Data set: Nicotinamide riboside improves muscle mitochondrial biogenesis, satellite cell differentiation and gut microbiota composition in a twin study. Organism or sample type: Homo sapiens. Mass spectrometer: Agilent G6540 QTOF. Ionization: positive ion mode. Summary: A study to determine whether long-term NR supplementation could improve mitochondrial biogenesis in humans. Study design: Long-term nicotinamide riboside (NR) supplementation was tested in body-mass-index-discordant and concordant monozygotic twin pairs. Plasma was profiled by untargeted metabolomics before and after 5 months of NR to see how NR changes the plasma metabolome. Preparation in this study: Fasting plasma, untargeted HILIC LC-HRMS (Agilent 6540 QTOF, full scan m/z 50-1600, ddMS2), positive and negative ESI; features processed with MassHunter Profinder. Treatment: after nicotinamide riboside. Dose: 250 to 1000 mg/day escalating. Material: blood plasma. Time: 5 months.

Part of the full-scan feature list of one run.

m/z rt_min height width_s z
604.385 0.42 1.9e4 4 -
1194.819 0.42 1.7e4 2 1
750.408 0.42 1.2e4 2 -
631.473 0.42 2.9e3 2 -
515.414 0.43 1.3e6 2 1
532.441 0.43 1.2e6 2 1
663.456 0.43 1.1e6 2 1
537.396 0.43 6.2e4 2 1
604.462 0.43 5.4e4 2 1
553.370 0.43 3.0e4 2 1
518.418 0.43 2.6e4 2 -
329.215 0.43 2.1e4 2 1
647.460 0.43 2.0e4 3 1
621.311 0.43 1.6e4 2 -
707.492 0.43 1.6e4 2 1
499.436 0.43 1.3e4 2 -
560.463 0.43 1.3e4 2 -
546.454 0.43 6.0e3 4 -
801.554 0.43 4.9e3 2 -
721.507 0.43 4.9e3 2 1
587.435 0.43 3.5e3 4 -
543.446 0.43 2.6e3 2 -
431.179 0.44 5.7e4 2 1
637.307 0.44 2.9e4 2 1
429.373 0.44 2.7e4 2 -
654.333 0.44 2.6e4 2 1
531.408 0.44 2.2e4 2 -
473.318 0.44 1.3e4 2 -
566.411 0.44 9.9e3 2 1
565.405 0.44 6.0e3 2 -
549.410 0.44 5.6e3 2 -
550.416 0.44 5.1e3 2 -
571.448 0.44 4.8e3 3 1
445.370 0.44 4.6e3 3 -
530.310 0.44 4.5e3 2 -
226.181 0.45 5.5e5 2 1
228.196 0.45 5.0e5 2 1
244.191 0.45 2.1e5 2 1
338.342 0.45 2.0e5 2 1
208.170 0.45 8.7e4 2 -
198.185 0.45 4.5e4 4 -
209.154 0.45 2.9e4 4 1
551.425 0.45 2.3e4 2 1
191.143 0.45 1.9e4 2 -
368.316 0.45 1.9e4 2 -
714.369 0.45 1.6e4 2 1
254.212 0.45 1.4e4 2 -
173.133 0.45 1.3e4 2 -
242.175 0.45 1.3e4 4 -
742.400 0.45 1.2e4 2 1
224.165 0.45 1.2e4 2 -
214.180 0.45 1.1e4 2 -
369.351 0.45 1.1e4 2 -
256.227 0.45 1.1e4 3 1
399.251 0.45 1.1e4 2 -
285.218 0.45 1.0e4 2 -
211.170 0.45 1.0e4 2 -
193.159 0.45 9.2e3 2 -
424.283 0.45 8.5e3 2 -
175.148 0.45 8.2e3 2 -
624.319 0.45 7.7e3 3 1
728.384 0.45 6.5e3 2 -
181.159 0.45 5.8e3 2 -
408.310 0.45 5.1e3 2 -
444.379 0.45 4.0e3 2 -
123.116 0.45 3.2e3 4 -
896.295 0.45 3.1e3 2 -
568.297 0.46 2.5e6 2 1
585.271 0.46 6.7e5 2 1
640.318 0.46 1.4e5 2 1
584.263 0.46 8.2e4 3 -
816.423 0.46 7.8e4 2 1
392.192 0.46 6.8e4 2 1
577.483 0.46 5.0e4 2 1
622.308 0.46 4.5e4 3 -
299.139 0.46 4.3e4 2 1
281.248 0.46 4.2e4 2 1
177.055 0.46 3.7e4 3 1
223.097 0.46 3.3e4 3 1
575.467 0.46 3.0e4 2 1
595.494 0.46 2.6e4 2 1
299.258 0.46 2.1e4 2 1
579.497 0.46 2.0e4 2 1
279.232 0.46 1.7e4 2 1
595.307 0.46 1.7e4 2 1
593.478 0.46 1.5e4 2 1
149.023 0.46 1.3e4 2 -
436.219 0.46 1.3e4 2 -
336.325 0.46 1.1e4 3 1
573.452 0.46 1.1e4 2 -
297.243 0.46 9.9e3 3 1
591.462 0.46 9.5e3 2 -
573.252 0.46 8.8e3 2 -
524.272 0.46 8.2e3 2 -
352.320 0.46 7.8e3 2 -
380.337 0.46 7.7e3 3 1
464.213 0.46 7.5e3 3 -
354.336 0.46 7.4e3 2 -
386.218 0.46 7.1e3 2 -
619.493 0.46 6.9e3 3 1
